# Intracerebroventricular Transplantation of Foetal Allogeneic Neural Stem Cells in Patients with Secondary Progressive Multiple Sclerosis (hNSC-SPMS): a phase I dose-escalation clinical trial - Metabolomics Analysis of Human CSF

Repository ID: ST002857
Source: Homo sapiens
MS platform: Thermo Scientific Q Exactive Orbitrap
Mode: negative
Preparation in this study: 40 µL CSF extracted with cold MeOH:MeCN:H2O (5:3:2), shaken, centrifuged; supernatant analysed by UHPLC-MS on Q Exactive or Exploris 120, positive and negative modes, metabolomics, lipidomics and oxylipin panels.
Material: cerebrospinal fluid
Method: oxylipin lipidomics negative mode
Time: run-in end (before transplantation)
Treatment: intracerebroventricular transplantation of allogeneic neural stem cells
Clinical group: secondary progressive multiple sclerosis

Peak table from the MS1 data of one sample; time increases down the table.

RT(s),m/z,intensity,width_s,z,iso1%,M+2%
270,153.0660,2.5e4,18,-,-,-
270,448.0636,1.0e5,7,-,-,-
270,451.0229,8.6e4,2,1,31,-
270,409.2727,5.4e4,2,-,-,-
270,125.0708,2.9e4,19,-,-,-
270,535.1343,2.8e4,3,-,-,-
270,433.0305,2.7e4,3,-,-,-
270,182.0815,2.6e4,19,-,-,-
270,269.1509,2.4e4,18,-,-,-
271,421.2268,1.4e5,3,1,28,-
271,397.2259,8.5e4,3,-,-,-
271,441.2520,5.4e4,2,-,-,-
271,479.0182,2.9e4,3,-,-,-
271,485.2783,2.5e4,3,-,-,-
271,584.1392,2.1e4,9,-,-,-
271,171.0655,2.1e4,19,-,-,-
271,423.0442,4.7e4,4,-,-,-
271,143.0451,4.6e4,19,-,-,-
271,149.0709,3.5e4,19,-,-,-
271,181.0974,3.2e4,19,-,-,-
271,410.0219,2.2e4,2,-,-,-
271,163.0867,2.1e4,18,-,-,-
272,463.0778,4.9e4,5,-,-,-
272,411.0193,4.5e4,3,-,-,-
272,447.1440,3.5e4,3,-,-,-
272,313.0431,3.5e4,7,-,-,-
272,164.0821,3.2e4,18,-,-,-
272,730.1792,3.3e4,19,-,-,-
272,447.0819,3.3e4,12,-,-,-
272,731.1772,3.0e4,18,-,-,-
272,169.0972,2.6e4,18,-,-,-
272,573.0902,2.4e4,1,-,-,-
273,345.1320,5.4e4,3,-,-,-
273,327.0942,3.3e4,2,-,-,-
273,138.0549,3.1e4,20,-,-,-
273,341.2696,5.7e4,3,1,25,-
273,789.4227,2.8e4,3,1,47,-
273,385.2600,2.1e4,2,-,-,-
273,501.0694,2.0e4,2,-,-,-
273,525.0405,4.3e4,3,1,52,32
273,134.8935,2.0e4,18,-,-,-
274,159.8929,3.8e4,19,-,-,-
274,160.8917,4.3e4,19,-,-,-
274,485.0201,3.7e4,2,1,41,60
274,405.0349,3.4e4,4,-,-,-
274,179.0556,3.1e4,3,-,-,-
274,223.3752,3.0e4,4,-,-,-
274,158.8922,2.7e4,19,-,-,-
274,229.1805,2.3e4,3,-,-,-
274,148.0506,2.2e4,17,-,-,-
274,291.2002,2.1e4,6,-,-,-
274,124.0391,2.0e4,18,-,-,-
275,407.2569,1.4e5,2,1,26,27
275,216.1236,2.7e4,19,-,-,-
275,148.8205,2.2e4,4,-,-,-
275,144.0444,2.3e4,17,-,-,-
275,409.2727,7.6e4,2,1,24,42
275,523.0620,6.4e4,4,1,50,29
275,226.0065,3.8e4,3,-,-,-
276,305.1759,2.0e5,8,1,21,-
276,583.4332,3.4e4,4,1,38,-
276,571.1114,2.1e4,18,-,-,-
276,197.0926,2.0e4,17,-,-,-
276,575.0881,1.1e5,3,-,-,-
276,574.0911,8.3e4,3,-,-,-
276,307.0472,5.1e4,4,-,-,-
276,303.9889,3.3e4,19,-,-,-
276,503.2861,3.3e4,3,-,-,-
276,233.0281,3.1e4,4,-,-,-
276,291.0162,2.7e4,4,-,-,-
276,373.1632,2.6e4,7,-,-,-
276,316.9479,2.3e4,19,-,-,-
276,373.0631,2.1e4,10,-,-,-
277,162.8925,5.5e4,23,-,-,-
277,588.3311,6.1e4,2,1,34,-
277,425.0712,6.1e4,3,1,32,-
277,317.0543,5.0e4,3,-,-,-
277,137.0709,4.7e4,21,-,-,-
277,241.1807,3.1e4,18,-,-,-
277,105.0444,2.6e4,18,-,-,-
277,107.0237,2.0e4,18,-,-,-
277,243.1964,1.1e5,3,1,13,-
277,300.0431,1.1e5,3,-,-,-
277,433.0120,8.2e4,5,1,37,28
277,316.0569,5.9e4,3,-,-,-
277,158.9774,5.4e4,20,-,-,-
277,106.0397,5.1e4,19,-,-,-
277,301.0408,4.0e4,3,-,-,-
277,524.2782,3.9e4,3,-,-,-
277,365.0346,3.0e4,2,-,-,-
277,199.1697,2.4e4,5,-,-,-
277,192.9282,2.4e4,18,-,-,-
278,479.0175,5.1e4,3,1,41,-
278,157.0973,2.9e4,19,-,-,-
278,289.9369,2.8e4,18,-,-,-
278,127.0865,2.7e4,18,-,-,-
278,439.1529,2.1e4,18,-,-,-
278,645.0660,3.0e5,2,1,51,36
278,667.0484,1.5e5,3,1,50,36
278,418.9586,1.4e5,2,1,29,23
